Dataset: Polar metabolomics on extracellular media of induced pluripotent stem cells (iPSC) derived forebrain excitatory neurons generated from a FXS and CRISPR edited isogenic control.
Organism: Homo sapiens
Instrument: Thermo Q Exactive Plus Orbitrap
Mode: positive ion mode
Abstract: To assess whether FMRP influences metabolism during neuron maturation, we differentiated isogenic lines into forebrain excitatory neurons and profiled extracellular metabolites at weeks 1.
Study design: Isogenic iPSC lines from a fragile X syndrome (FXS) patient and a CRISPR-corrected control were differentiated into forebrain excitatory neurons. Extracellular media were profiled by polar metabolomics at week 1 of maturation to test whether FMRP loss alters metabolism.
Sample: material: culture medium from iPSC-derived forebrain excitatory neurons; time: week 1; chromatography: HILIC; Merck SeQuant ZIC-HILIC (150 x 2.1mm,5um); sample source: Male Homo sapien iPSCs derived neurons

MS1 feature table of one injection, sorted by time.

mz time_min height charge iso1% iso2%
218.040 6.73 3.9e5 - - -
182.092 6.76 3.2e5 - - -
406.126 6.76 3.0e5 - - -
297.079 6.76 2.8e5 - - -
364.100 6.76 2.3e5 - - -
365.105 6.78 2.0e5 - - -
263.146 6.78 1.6e5 - - -
294.129 6.80 4.1e5 - - -
246.095 6.80 2.9e5 - - -
240.588 6.80 2.3e5 - - -
499.207 6.83 2.8e5 - - -
483.230 6.83 2.7e5 - - -
220.093 6.83 2.6e5 - - -
231.134 6.83 1.9e5 - - -
309.035 6.85 3.8e5 - - -
130.123 6.85 3.6e5 - - -
115.465 6.85 2.8e5 - - -
236.072 6.85 2.7e5 - - -
287.053 6.85 2.7e5 - - -
155.557 6.85 2.2e5 - - -
74.079 6.87 3.2e5 - - -
434.176 6.87 2.8e5 - - -
195.121 6.87 1.2e5 - - -
79.042 6.90 4.2e5 - - -
116.681 6.90 2.5e5 - - -
216.066 6.92 3.5e5 - - -
133.105 6.92 2.8e5 - - -
371.123 6.94 4.3e5 - - -
235.080 6.94 3.9e5 - - -
501.165 6.97 3.6e5 - - -
188.101 6.97 3.2e5 - - -
95.050 6.97 3.2e5 - - -
486.187 6.97 2.8e5 - - -
473.165 6.99 4.0e5 1 17 -
479.184 6.99 1.7e5 - - -
258.067 6.99 9.2e4 - - -
219.111 7.02 2.7e5 - - -
220.040 7.02 2.3e5 - - -
495.148 7.02 1.7e5 - - -
435.219 7.02 1.7e5 - - -
118.123 7.02 1.6e5 - - -
241.092 7.02 1.5e5 - - -
97.992 7.04 2.5e5 - - -
184.060 7.04 2.4e5 - - -
200.103 7.04 2.4e5 - - -
89.071 7.04 1.2e5 - - -
84.045 7.06 3.3e5 - - -
143.082 7.06 2.1e5 - - -
263.080 7.06 9.4e4 - - -
158.118 7.06 7.3e4 - - -
126.092 7.09 1.3e5 - - -
85.077 7.09 1.1e5 - - -
156.102 7.09 6.1e4 - - -
136.112 7.09 6.0e4 - - -
115.123 7.11 1.3e5 - - -
183.149 7.11 6.3e4 - - -
284.135 7.14 1.2e5 - - -
108.081 7.14 5.8e4 - - -
165.139 7.14 5.5e4 - - -
153.139 7.14 4.9e4 - - -
344.134 7.16 2.9e5 1 24 -
147.113 7.16 2.8e5 - - -
110.072 7.16 2.7e5 - - -
155.118 7.16 1.1e5 - - -
600.283 7.16 6.8e4 - - -
181.097 7.16 4.4e4 - - -
144.982 7.18 3.4e5 - - -
225.131 7.18 3.1e5 - - -
162.092 7.18 2.6e5 - - -
146.980 7.18 1.6e5 - - -
366.116 7.18 1.5e5 - - -
333.169 7.18 1.2e5 - - -
124.041 7.18 1.2e5 - - -
203.223 7.18 1.0e5 - - -
207.107 7.18 9.9e4 - - -
405.199 7.18 9.7e4 - - -
190.123 7.18 8.1e4 - - -
170.117 7.18 8.0e4 - - -
102.055 7.18 7.5e4 - - -
164.082 7.18 4.3e4 - - -
109.101 7.18 4.2e4 - - -
181.108 7.18 3.7e4 - - -
75.056 7.18 3.6e4 - - -
102.092 7.21 3.3e5 - - -
129.102 7.21 1.9e5 - - -
99.056 7.21 1.8e5 - - -
162.178 7.21 1.1e5 - - -
162.127 7.21 1.0e5 - - -
112.051 7.21 8.5e4 - - -
180.044 7.21 4.9e4 - - -
150.066 7.21 4.2e4 - - -
163.110 7.23 3.1e5 - - -
263.146 7.23 1.6e5 - - -
141.051 7.23 1.3e5 - - -
232.118 7.23 1.0e5 - - -
144.927 7.23 7.1e4 - - -
148.043 7.23 6.2e4 - - -
112.112 7.23 5.2e4 - - -
154.123 7.23 5.2e4 - - -
164.070 7.23 4.3e4 - - -
316.046 7.23 4.2e4 - - -
218.102 7.26 2.8e5 - - -
103.039 7.26 2.2e5 - - -
156.991 7.26 2.0e5 - - -
172.097 7.26 2.0e5 - - -
82.014 7.26 8.1e4 - - -
170.092 7.26 7.8e4 - - -
158.986 7.26 7.3e4 - - -
138.091 7.26 7.1e4 - - -
137.984 7.26 6.6e4 - - -
173.092 7.26 6.3e4 - - -
179.093 7.26 5.5e4 - - -
168.149 7.26 5.1e4 - - -
97.040 7.26 4.2e4 - - -
115.964 7.26 3.6e4 - - -
150.055 7.26 2.9e4 - - -
146.118 7.28 1.2e5 - - -
184.094 7.28 1.1e5 - - -
200.068 7.28 9.6e4 - - -
180.102 7.28 9.3e4 - - -
128.082 7.28 7.7e4 - - -
135.092 7.28 7.3e4 - - -
103.087 7.28 7.0e4 - - -
212.033 7.28 6.7e4 - - -
166.123 7.28 6.3e4 - - -
150.058 7.28 6.2e4 - - -
96.958 7.28 6.0e4 - - -
156.981 7.28 5.8e4 - - -
166.134 7.28 5.1e4 - - -
184.181 7.28 4.6e4 - - -
110.097 7.28 4.1e4 - - -
204.124 7.28 3.5e4 - - -
215.158 7.28 3.5e4 - - -
89.060 7.28 2.6e4 - - -
97.992 7.30 3.5e5 - - -
186.112 7.30 1.0e5 - - -
162.134 7.30 1.0e5 - - -
157.989 7.30 1.0e5 - - -
153.102 7.30 9.8e4 - - -
428.275 7.30 9.3e4 - - -
186.944 7.30 6.7e4 - - -
72.045 7.30 6.0e4 - - -
167.093 7.30 5.4e4 - - -
137.107 7.30 5.1e4 - - -
114.111 7.30 4.8e4 - - -
167.118 7.30 4.7e4 - - -
123.067 7.30 4.5e4 - - -
151.062 7.30 3.8e4 - - -
315.048 7.30 3.5e4 - - -
164.067 7.33 2.9e5 - - -
188.035 7.33 1.3e5 - - -
147.022 7.33 1.1e5 - - -
326.090 7.33 5.8e4 - - -
139.988 7.33 5.8e4 - - -
209.128 7.33 5.5e4 - - -
470.143 7.33 4.3e4 - - -
213.123 7.35 1.7e5 - - -
149.027 7.35 1.2e5 - - -
160.133 7.35 6.4e4 - - -
213.160 7.35 6.1e4 - - -
416.373 7.35 6.1e4 - - -
143.118 7.35 5.7e4 - - -
132.089 7.35 4.9e4 - - -
179.118 7.35 4.4e4 - - -
174.112 7.35 4.2e4 - - -
175.086 7.35 3.6e4 - - -
339.264 7.35 3.6e4 - - -
118.082 7.38 1.5e5 - - -
179.154 7.38 1.4e5 - - -
137.082 7.38 1.1e5 - - -
145.097 7.38 1.1e5 - - -
169.076 7.38 8.7e4 - - -
126.103 7.38 8.6e4 - - -
148.087 7.38 7.8e4 - - -
91.095 7.38 5.7e4 - - -
105.111 7.38 4.2e4 - - -
115.050 7.38 3.6e4 - - -
393.297 7.38 3.6e4 - - -
73.077 7.40 4.5e5 - - -
107.061 7.40 3.7e5 - - -
116.107 7.40 2.4e5 - - -
118.091 7.40 1.5e5 - - -
87.092 7.40 1.2e5 - - -
163.098 7.40 1.1e5 - - -
222.112 7.40 9.7e4 - - -
186.124 7.40 9.4e4 - - -
120.091 7.40 8.8e4 - - -
152.082 7.40 8.5e4 - - -
284.197 7.40 7.3e4 - - -
99.092 7.40 7.2e4 - - -
134.071 7.40 6.1e4 - - -
170.065 7.40 6.0e4 - - -
173.129 7.40 5.9e4 - - -
164.093 7.40 4.9e4 - - -
134.118 7.40 4.4e4 - - -
122.060 7.40 4.4e4 - - -
147.055 7.40 4.2e4 - - -
210.017 7.40 3.9e4 - - -
144.113 7.40 3.5e4 - - -
194.129 7.40 3.3e4 - - -
